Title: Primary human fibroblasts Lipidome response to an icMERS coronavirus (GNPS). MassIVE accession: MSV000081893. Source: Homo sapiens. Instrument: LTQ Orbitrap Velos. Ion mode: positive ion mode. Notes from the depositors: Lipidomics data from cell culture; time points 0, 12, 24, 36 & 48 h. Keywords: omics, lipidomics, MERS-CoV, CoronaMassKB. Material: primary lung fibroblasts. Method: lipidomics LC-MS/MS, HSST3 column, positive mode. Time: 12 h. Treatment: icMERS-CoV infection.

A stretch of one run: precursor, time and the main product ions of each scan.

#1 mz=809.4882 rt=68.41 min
95.0855 454
97.1011 464
109.1009 477
111.1168 227
123.1170 325
124.9994 232
146.9813 931
184.0729 10000
185.0766 1047
340.0025 432
552.6064 500
626.5835 1487
750.5825 716

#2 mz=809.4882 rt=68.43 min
184.0364 1318
340.0094 1299
435.4594 10000
527.5325 429
625.7220 656
626.7343 441
668.7988 389
749.6570 1575
750.6870 6137
751.8016 550
753.7849 560
790.8444 1224
791.8656 3079
792.5480 1848

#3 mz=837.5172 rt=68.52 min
340.0396 1160
463.5273 10000
652.7316 313
654.8195 295
777.8009 809
778.7577 7578
779.8336 269
780.8976 476
781.9283 580
818.8158 341
820.0131 1494
820.6566 1248

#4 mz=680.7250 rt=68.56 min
356.4147 3270
550.6914 8710
606.7439 1334
621.7101 767
623.7468 674
624.8439 608
625.6290 1430
628.9255 1202
645.9141 1014
646.7776 2775
662.8608 3573
663.8336 10000
664.8759 9024

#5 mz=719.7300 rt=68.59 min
184.1306 832
577.7803 608
578.6610 5669
659.7802 1391
660.7498 708
661.7587 808
662.7322 583
674.9501 529
683.8234 1747
684.8046 927
687.9768 1218
701.0217 2102
701.8497 10000
702.7852 3155

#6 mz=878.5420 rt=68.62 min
184.0728 10000
255.2312 269
283.2625 1304
311.2943 325

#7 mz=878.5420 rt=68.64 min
184.0406 4557
283.2573 3292
595.6588 2731
596.5470 1495
597.6537 3788
598.6980 3569
737.8633 1528
819.0117 1519
819.6859 1836
820.8966 2045
846.8793 1452
859.9619 6766
860.9701 10000
861.9404 2460

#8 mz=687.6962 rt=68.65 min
449.5525 909
477.5697 902
491.5832 1185
505.7303 982
519.7106 951
533.6044 905
547.7106 897
554.7753 1920
555.7591 3156
556.7526 1461
561.6906 993
603.6987 896
651.8116 1199
669.8206 10000

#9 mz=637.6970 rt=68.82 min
259.2286 1787
367.3455 595
525.4661 503
544.6497 525
577.7184 511
579.6566 639
581.3375 3092
590.7729 626
591.7185 10000
592.4451 617
602.7179 1046
618.7745 979
619.7230 7629
620.7068 6594

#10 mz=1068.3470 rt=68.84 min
149.0443 5977
167.0546 1326
221.0834 6621
222.0844 773
225.0420 10000
226.0430 1868
239.0939 4937
281.0496 2847
282.0518 1061
285.0074 933
299.0607 3577
300.0599 756
579.6555 654
741.5739 657

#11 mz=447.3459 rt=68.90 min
85.1130 1212
99.1122 1026
141.1039 5869
149.0422 435
288.0253 324
289.1546 10000
307.2176 3032
429.4348 384
431.0815 707

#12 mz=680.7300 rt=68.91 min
201.0880 1383
354.4210 1952
355.4091 2115
356.4331 3586
368.4280 482
605.7698 915
622.7527 698
627.8495 784
644.8406 6482
645.7842 2807
646.8765 1055
661.9158 3023
662.8629 10000
663.8210 9881

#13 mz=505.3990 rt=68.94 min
253.1572 699
281.2315 675
283.0349 719
379.1953 738
407.4393 1407
445.3943 1101
447.5002 1253
449.2637 1146
463.4904 691
469.4828 940
486.9021 1446
487.5709 10000
488.5334 1770
497.0276 663

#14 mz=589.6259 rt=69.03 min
151.1134 1005
309.3750 607
337.3508 821
351.4098 792
365.4343 802
379.4429 915
393.4581 1005
421.5005 1275
477.5693 1077
505.6652 1148
519.7125 990
533.6675 683
571.7048 10000
572.8384 649

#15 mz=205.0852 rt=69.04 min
105.1100 461
132.9852 344
149.1435 10000
159.2034 3840
164.0899 906
187.1953 2595
195.1200 648

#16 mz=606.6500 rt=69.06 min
284.3471 9832
300.3677 10000
326.3857 595
338.3599 755
368.4400 727
546.7085 641
564.5210 553
587.7621 885
588.7488 6325
589.7378 2661

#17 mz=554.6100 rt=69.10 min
296.3309 2226
297.3343 3073
298.3376 482
300.3256 259
301.3289 322
535.6000 1374
536.6036 560
554.6133 10000

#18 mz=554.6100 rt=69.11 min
535.8798 10000
536.8809 421

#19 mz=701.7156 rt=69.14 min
323.3322 838
351.3455 870
365.3705 880
393.4302 841
407.4133 943
435.4496 748
449.4988 976
491.4949 748
533.5282 742
643.7715 854
665.8303 1019
683.0294 1057
683.7764 10000
684.7345 782

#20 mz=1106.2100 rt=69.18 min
296.3312 415
297.3337 344
552.6062 5176
553.6096 10000
554.6130 5083

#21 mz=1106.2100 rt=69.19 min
552.7441 5303
553.7123 10000
554.6591 5010

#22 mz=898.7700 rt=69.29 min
467.5277 253
551.6515 357
598.6603 275
599.6787 1117
600.6493 2927
601.6328 3015
602.6326 242
603.6320 220
863.9012 434
881.0033 1571
881.8889 10000
882.5498 462

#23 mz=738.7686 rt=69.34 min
378.3180 1118
607.7047 1562
673.9248 1186
677.8595 643
678.7262 2485
680.7880 1340
681.8640 634
682.7592 586
702.9043 658
703.8163 1291
706.8864 1168
719.9666 1514
720.8048 10000
721.7061 2218

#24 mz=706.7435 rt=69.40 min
95.0855 327
97.1011 302
109.1011 437
111.1166 169
123.1168 392
184.0730 8228
284.2954 177
366.3735 171
454.2213 257
580.3615 412
622.6850 287
632.7034 358
688.7363 456
706.7462 10000

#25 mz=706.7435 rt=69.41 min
184.0552 480
580.5089 354
622.8958 251
632.8732 452
653.8195 1164
671.1765 908
671.8387 10000
674.8318 253
687.8914 448
688.8528 2419
689.8031 3453

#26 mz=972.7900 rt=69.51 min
313.3066 695
623.6590 1254
624.7633 582
625.6708 6299
626.6772 1643
627.6868 2034
649.6641 822
651.6737 2323
673.6649 678
699.7162 1724
701.7032 876
937.9786 743
955.2180 1676
955.9393 10000

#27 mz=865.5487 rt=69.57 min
340.0447 1346
473.5547 6646
490.6723 588
491.5840 10000
552.7676 216
806.8512 482
847.1112 704
848.0206 1148
848.6770 1001

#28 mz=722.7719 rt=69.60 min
596.4241 399
599.7111 313
643.8186 279
647.8423 1005
661.6528 340
662.7238 636
663.7690 485
664.7913 740
669.9302 1330
687.2417 823
687.8541 4626
703.9952 811
704.9568 5234
705.7958 10000

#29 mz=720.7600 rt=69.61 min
95.0856 303
97.1008 335
109.1005 347
111.1170 394
137.1314 209
165.1631 278
184.0728 10000
213.7977 204
453.8447 205
579.5292 358
702.7474 665

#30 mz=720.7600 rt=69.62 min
184.0361 451
227.2090 401
325.3412 512
367.4496 528
381.4219 424
409.4257 392
579.7642 444
660.4971 447
662.6786 416
685.9008 2397
688.8220 407
701.9133 844
702.8629 3403
703.8051 10000

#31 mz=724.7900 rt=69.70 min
361.3838 266
364.2980 766
688.8247 1222
689.8403 2155
705.9242 699
706.8916 10000
707.7830 848

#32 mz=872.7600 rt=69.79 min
549.6652 296
551.6836 504
552.6859 742
553.6556 660
573.6541 2937
575.6273 6313
577.6287 469
598.7916 318
599.6537 3918
601.6484 2859
603.6627 323
837.9197 776
855.2812 764
855.8846 10000

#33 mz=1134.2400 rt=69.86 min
296.3310 453
297.3340 321
552.6061 5405
553.6094 10000
554.6127 4741
580.6373 4978
581.6404 9600
582.6436 4978

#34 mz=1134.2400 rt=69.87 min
552.7769 4790
553.7393 9062
554.7100 4341
580.7996 4700
581.7650 10000
582.7285 5283
583.4437 225

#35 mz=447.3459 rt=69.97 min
85.0660 1116
99.0868 1111
141.0484 6138
148.9746 453
289.1168 10000
307.1768 2896
429.4198 533
430.3532 221
431.1927 870

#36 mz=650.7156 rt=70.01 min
153.0684 345
295.3031 1600
300.3406 353
310.3698 1033
323.3682 1691
356.4298 630
370.4104 454
398.4152 269
632.0171 511
633.0100 2584
633.7834 10000

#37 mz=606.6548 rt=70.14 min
533.7795 1335
534.7192 1029
588.8271 10000
589.7910 809

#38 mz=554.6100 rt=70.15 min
535.8957 10000
536.8948 575

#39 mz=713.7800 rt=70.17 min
109.1012 274
123.1168 319
132.1381 1650
133.1411 572
580.6378 351
581.6409 3787
582.6443 10000
695.7355 505

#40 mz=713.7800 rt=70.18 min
580.8584 1481
581.8289 8584
582.7706 10000
583.4281 408
695.8893 476

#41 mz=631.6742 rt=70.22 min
351.3537 834
379.4489 794
393.4680 988
407.4724 753
463.5524 1106
477.5125 1090
505.5840 1121
519.6515 1274
533.6612 986
547.6520 1152
561.6837 1063
575.6390 771
613.7007 10000
614.7089 738

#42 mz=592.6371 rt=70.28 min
574.7775 10000

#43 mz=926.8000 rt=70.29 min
576.6655 544
577.6586 1052
578.6835 2023
579.6536 2245
603.6614 536
604.6736 574
625.6733 586
626.6660 1675
627.6675 1697
652.7141 1028
653.6904 1236
891.9913 646
909.1962 3809
909.9714 10000

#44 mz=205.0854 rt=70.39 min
93.1173 368
121.1116 471
123.1414 287
135.1714 2065
144.1756 581
149.1346 10000
149.9436 701
151.0808 276
159.1617 696
161.0774 1212
162.1961 433
164.0374 2251
187.2206 6777
188.1929 508

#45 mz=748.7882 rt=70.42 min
184.0728 10000

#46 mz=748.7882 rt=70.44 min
184.0540 983
364.3282 817
385.4205 320
424.4648 332
607.6630 497
650.8413 246
674.8323 596
695.8573 1272
712.9580 565
713.8693 10000
714.9402 269
729.8689 395
730.8812 3237
731.8562 3293

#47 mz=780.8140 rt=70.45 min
184.0673 914
389.3563 1020
392.3336 2129
509.4541 1083
639.6967 1679
715.9811 1881
720.5879 1203
721.6323 2473
722.8390 1118
724.8196 914
727.8235 1666
745.6707 3218
762.7323 10000
763.7588 3814

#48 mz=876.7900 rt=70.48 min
549.6756 536
575.7276 2717
576.7328 8779
577.6840 10000
578.6693 4087
579.6758 4165
601.7150 1276
602.7169 5005
603.6888 7056
604.6812 3784
605.6782 4771
841.9695 1166
859.2386 1067
859.9519 9570

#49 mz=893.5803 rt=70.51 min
340.0062 983
389.4779 243
501.6031 6533
518.3430 300
519.5999 10000
580.8267 526
637.6246 215
833.8510 308
837.9495 216
875.1895 1027
876.0493 2283
876.7926 655

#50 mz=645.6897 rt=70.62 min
165.1990 650
337.4141 869
351.4278 1009
393.4821 1298
407.4998 959
491.6826 1266
519.6636 1262
533.7631 1145
547.7242 1159
561.7215 1708
575.7298 1108
589.6913 1435
627.7670 10000
628.7977 690

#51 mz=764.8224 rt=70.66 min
579.6770 414
623.6372 1813
688.9327 566
689.8719 689
704.8225 435
706.7723 408
709.7917 422
711.9749 1409
728.9584 523
729.8997 4381
732.8586 366
746.0084 634
746.8987 8896
747.8953 10000

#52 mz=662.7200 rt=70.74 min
284.2976 3010
326.3680 480
340.3716 10000
341.2904 203
356.4401 2212
603.7581 203
627.7213 301
644.7428 1868
645.7944 1841

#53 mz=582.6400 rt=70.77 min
563.9323 10000
564.9401 392

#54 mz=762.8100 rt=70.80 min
124.9997 230
184.0729 10000
185.0763 1071
186.0769 424

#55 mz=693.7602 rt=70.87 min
153.1766 204
169.2134 210
647.9081 242
674.9482 695
675.9360 2189
676.8323 10000

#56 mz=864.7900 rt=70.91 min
549.5941 4497
563.6613 3149
564.6338 7305
565.6453 10000
566.6663 1831
576.6268 1964
577.6554 3792
578.6456 5342
579.6423 6001
590.6456 4172
591.6622 7046
592.6906 3132
593.6640 5376
847.9281 4399

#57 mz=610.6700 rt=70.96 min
352.6681 961
592.0571 10000

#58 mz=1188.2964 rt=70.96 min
213.1516 632
247.1356 723
296.3299 1700
312.3194 678
321.1454 602
352.3946 1058
380.8475 619
525.5000 604
580.6379 7739
590.6491 649
608.6681 10000
609.6592 924
1144.6770 759
1168.3363 675

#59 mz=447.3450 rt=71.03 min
85.0942 1071
99.0864 1028
141.0865 6226
148.9343 417
289.1003 10000
307.1862 2771
429.4603 388
431.2000 466

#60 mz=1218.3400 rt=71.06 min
296.3304 211
608.6682 4966
609.6717 10000
610.6753 5059

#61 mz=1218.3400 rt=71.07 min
608.9366 5771
609.8262 10000
610.7372 5005
611.5112 253

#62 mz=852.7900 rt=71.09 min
549.6998 320
550.6643 821
551.6409 2571
552.6314 5459
553.5978 5464
577.6637 2212
578.6429 8545
579.5970 10000
580.6108 776
581.6289 727
606.6530 534
607.6286 662
834.9232 291
835.8853 1683

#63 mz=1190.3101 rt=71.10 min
296.3303 372
297.3344 273
352.3931 250
580.6374 5024
581.6404 9717
582.6439 4690
608.6678 4795
609.6715 10000
610.6754 5063

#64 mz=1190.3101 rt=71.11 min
580.8215 4805
581.7830 9146
582.7538 4304
608.8314 4739
609.8032 10000
610.7649 5396

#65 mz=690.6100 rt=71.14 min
369.3819 5101
370.4394 10000
371.4280 6896
422.4261 527
564.7435 404
632.6703 916
654.7857 625
655.7938 425
658.7975 622
661.9525 698
671.8673 1613
672.8294 5676
673.8130 7593
674.8995 406

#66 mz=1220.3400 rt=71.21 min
353.3964 216
608.6686 1697
609.6717 6572
610.6752 10000
611.6783 6592
612.6819 1564

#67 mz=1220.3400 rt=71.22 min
608.8457 1686
609.8790 6523
610.8483 10000
611.7903 6509
612.7716 1852

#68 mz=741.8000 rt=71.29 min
132.1381 1713
133.1415 571
608.6697 448
609.6727 3606
610.6762 10000

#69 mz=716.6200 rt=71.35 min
369.3461 4807
370.4092 10000
371.4148 6399
575.6727 1367
657.0590 498
658.8564 894
680.8627 488
681.8965 433
683.8600 738
684.8870 956
685.8483 463
697.8192 3278
698.8483 5107
699.8552 4662

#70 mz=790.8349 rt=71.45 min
95.0851 332
97.1007 300
109.1012 458
123.1167 368
124.9994 491
184.0727 10000
185.0763 1542
186.0771 525
716.7965 332

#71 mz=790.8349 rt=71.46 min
184.0551 369
605.6918 2209
649.7164 320
716.9431 441
737.9266 1056
755.9274 10000
756.6917 264
772.2632 349
773.0599 1572
773.9744 2896

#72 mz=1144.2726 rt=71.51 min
639.6335 1133
793.9672 1307
821.0844 1157
861.4594 1175
891.5992 3422
892.7078 3556
944.6986 1244
1043.2852 1181
1084.1157 2813
1086.3296 1551
1112.2959 1710
1117.3461 1456
1126.2777 10000
1127.1841 3621

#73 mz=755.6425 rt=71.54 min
488.6670 842
608.8505 1408
609.8228 6302
610.8021 10000
624.8696 363
697.7272 301
698.9606 382
737.0410 629
737.8889 3310
738.8477 507

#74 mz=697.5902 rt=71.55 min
367.3563 1286
369.4017 1465
409.3876 2031
421.3952 1472
435.4150 1741
449.4905 1451
463.5034 1497
475.4655 1615
489.4600 3162
503.5178 1962
543.5676 1432
571.6741 1425
580.7524 10000
679.7267 2515

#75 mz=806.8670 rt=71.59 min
184.0727 10000
185.0763 481
217.1213 338
437.1435 3328
438.1466 2742
444.1138 223
527.1899 215
640.6765 406
788.8669 600

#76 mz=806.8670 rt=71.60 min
184.1154 1584
437.2153 3735
438.1951 3123
535.6939 670
640.7861 1510
730.8949 917
734.9209 640
746.7952 1319
747.8235 669
753.9772 947
770.9292 681
771.9712 3007
788.9611 10000
789.9371 9491

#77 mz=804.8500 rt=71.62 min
95.0856 200
124.9995 232
155.1177 250
184.0729 10000
267.2679 436
435.1442 1344
436.1481 1046
786.8511 231

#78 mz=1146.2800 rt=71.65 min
538.6721 5519
552.7787 1021
566.6871 647
594.8482 1042
608.7714 10000
609.3768 471
893.7673 802
1058.1281 286
1074.7800 316
1086.2745 770
1114.3898 285
1116.2194 349
1128.4120 2586
1129.2886 742

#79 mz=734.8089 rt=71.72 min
184.0217 831
356.3669 254
367.2025 270
370.4313 214
394.4579 709
410.4427 3987
411.4563 335
536.6990 291
715.9017 2235
717.0094 3368
717.8713 10000

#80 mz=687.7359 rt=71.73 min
351.3376 963
379.4206 869
390.4678 967
418.4993 1000
421.4731 1098
431.2371 864
432.1987 943
463.5518 1033
561.6996 891
603.7274 947
617.8322 988
631.8296 1008
660.8682 2289
669.7779 10000

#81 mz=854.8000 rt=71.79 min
551.6998 1969
552.6879 6470
553.6304 6235
554.2578 287
579.7096 2206
580.7057 8242
581.6804 10000
582.6064 229
608.7284 228
609.6825 307
837.0599 512

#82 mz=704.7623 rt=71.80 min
183.9906 1315
284.3559 1283
340.3872 2950
563.6678 509
579.3870 1681
644.8619 849
646.1608 554
658.7897 551
669.0031 778
669.9058 917
675.8760 493
686.0822 1092
686.8445 7625
687.8253 10000

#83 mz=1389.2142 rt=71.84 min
737.6819 2083
762.7379 4422
763.7396 4295
764.8372 6221
765.7650 3011
779.8470 2293
784.8213 1869
1301.6962 2058
1330.2703 1631
1330.9355 3194
1354.2927 1596
1371.4689 3503
1372.5045 10000
1381.0261 1926

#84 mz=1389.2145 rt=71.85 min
736.8320 4680
738.5482 2728
752.7927 2766
761.8909 4209
762.7515 7076
764.8665 10000
765.7389 2882
766.8129 2347
782.2891 2336
783.4883 3171
790.8065 4030
1329.3170 2977
1371.0714 7357
1371.6731 4523

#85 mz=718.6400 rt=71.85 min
184.0546 208
368.7369 233
369.4392 4268
370.4235 10000
371.3986 5352
577.6333 1965
683.9081 221
700.0046 801
700.9161 1572
701.7863 3247

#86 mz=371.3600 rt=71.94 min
162.1207 4766
204.1706 4191
231.2696 4303
234.2473 5917
235.1754 4152
244.1858 10000
245.2097 7851
258.2728 5517
259.2357 7648
260.2844 6560
261.2401 6142
275.2854 5157
288.2887 5009
289.2898 8588

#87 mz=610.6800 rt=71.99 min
591.9792 10000
592.9460 478

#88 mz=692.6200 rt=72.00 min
369.3853 1009
370.4051 2037
384.4066 294
632.7959 347
634.6255 344
646.9153 367
657.5582 390
674.0015 363
674.9238 2310
675.8300 10000

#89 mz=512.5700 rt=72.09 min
133.0856 255
338.3811 210
339.3806 587
340.3850 584
356.3883 2183
357.3915 9580
358.3946 10000

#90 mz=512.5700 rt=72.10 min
358.4323 10000
359.2993 236

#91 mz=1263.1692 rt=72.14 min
561.6533 1054
627.8035 1119
638.8020 1450
639.7267 820
652.7272 1783
658.7722 864
680.8934 3306
772.1918 883
978.0663 1090
1176.1207 927
1204.4812 2466
1205.5010 885
1232.5349 884
1246.4702 10000
